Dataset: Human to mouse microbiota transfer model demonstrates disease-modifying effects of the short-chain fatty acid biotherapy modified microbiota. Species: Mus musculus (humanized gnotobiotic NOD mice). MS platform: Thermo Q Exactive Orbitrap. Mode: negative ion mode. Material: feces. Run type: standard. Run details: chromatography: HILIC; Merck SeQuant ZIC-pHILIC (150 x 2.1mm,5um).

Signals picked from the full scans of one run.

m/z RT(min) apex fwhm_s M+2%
225.0918 4.83 3.5e4 26 -
136.0404 4.84 3.6e4 27 -
182.9311 4.86 8.2e4 62 -
192.0666 4.86 6.9e4 12 -
135.9708 4.86 3.8e4 12 -
87.0086 4.86 3.6e4 8 -
537.2869 4.87 1.2e5 14 -
405.2639 4.89 6.7e4 18 -
185.0455 4.89 3.4e4 19 -
239.0706 4.89 3.4e4 14 -
365.1171 4.90 1.2e5 10 -
194.0456 4.90 5.8e4 11 -
293.1503 4.90 5.6e4 7 -
121.0656 4.90 4.7e4 7 -
171.0952 4.90 3.6e4 7 -
619.2084 4.92 1.5e5 13 -
204.0665 4.92 1.1e5 30 -
141.0555 4.92 9.3e4 11 -
641.1883 4.92 9.1e4 7 -
597.2264 4.92 8.6e4 9 -
406.1183 4.92 7.6e4 7 -
117.0191 4.92 5.4e4 8 -
516.3297 4.93 1.9e5 23 -
163.0760 4.93 1.8e5 7 -
536.2924 4.93 1.3e5 13 -
231.0507 4.93 7.3e4 9 -
453.2861 4.93 7.1e4 9 -
154.0872 4.95 1.8e5 12 -
837.5480 4.95 1.8e5 7 -
341.0927 4.95 1.8e5 31 -
451.2430 4.95 1.6e5 8 -
715.4699 4.95 1.1e5 13 -
943.5111 4.95 9.9e4 5 -
285.1028 4.95 8.6e4 21 -
124.0015 4.95 5.1e4 14 -
271.0985 4.97 1.4e5 22 -
557.2073 4.97 1.3e5 12 -
199.1159 4.97 9.4e4 25 -
165.0555 4.97 9.2e4 7 -
95.9856 4.97 6.9e4 20 -
363.1349 4.98 2.2e5 6 -
134.0362 4.98 2.1e5 8 -
122.0365 4.98 2.1e5 5 -
123.0563 4.98 1.7e5 6 -
359.1032 4.98 1.7e5 24 -
131.0358 4.98 1.6e5 7 -
192.0665 4.98 1.6e5 8 -
205.0714 4.98 1.5e5 4 -
203.0925 4.98 1.5e5 6 -
178.0509 4.98 1.5e5 6 -
121.0375 4.98 1.5e5 6 -
199.0612 4.98 1.4e5 11 -
110.0245 4.98 1.4e5 4 -
269.1393 4.98 1.3e5 5 -
137.0354 4.98 1.3e5 38 -
105.0457 4.98 1.1e5 6 -
361.1188 4.98 1.1e5 16 -
714.4740 4.98 1.1e5 11 -
213.0770 4.98 1.1e5 16 -
161.0820 4.98 8.5e4 13 -
101.8206 4.98 8.0e4 10 -
243.1235 4.98 8.0e4 10 -
98.0245 4.98 7.7e4 8 -
85.9995 4.98 7.6e4 6 -
179.0348 4.98 7.5e4 11 -
225.0768 4.98 6.8e4 7 -
211.0975 4.98 6.2e4 10 -
259.1186 5.00 2.2e5 5 -
201.1130 5.00 2.1e5 6 -
173.0818 5.00 2.1e5 19 -
155.0712 5.00 2.0e5 6 -
195.0661 5.00 1.8e5 5 -
200.1291 5.00 1.8e5 4 -
201.0768 5.00 1.8e5 6 -
233.1027 5.00 1.7e5 5 -
215.0925 5.00 1.7e5 6 -
227.0925 5.00 1.6e5 6 -
187.0613 5.00 1.5e5 8 -
138.0559 5.00 1.5e5 9 -
223.0974 5.00 1.4e5 6 -
217.1080 5.00 1.3e5 15 -
241.1442 5.00 1.3e5 4 -
206.0821 5.00 1.2e5 8 -
178.0873 5.00 1.2e5 14 -
226.1084 5.00 1.2e5 9 -
128.0842 5.00 1.2e5 4 -
119.0500 5.00 1.1e5 12 -
237.1345 5.00 1.1e5 9 -
105.0707 5.00 1.1e5 10 -
229.1077 5.00 1.0e5 8 -
189.0400 5.00 9.1e4 5 -
227.0711 5.00 9.0e4 15 -
286.0795 5.00 9.0e4 13 -
140.0715 5.00 8.9e4 12 -
213.0584 5.00 8.3e4 12 -
125.0606 5.00 8.1e4 10 -
197.0819 5.00 6.2e4 14 -
139.0763 5.00 6.0e4 14 -
125.0970 5.00 5.4e4 8 -
164.0355 5.01 2.2e5 24 -
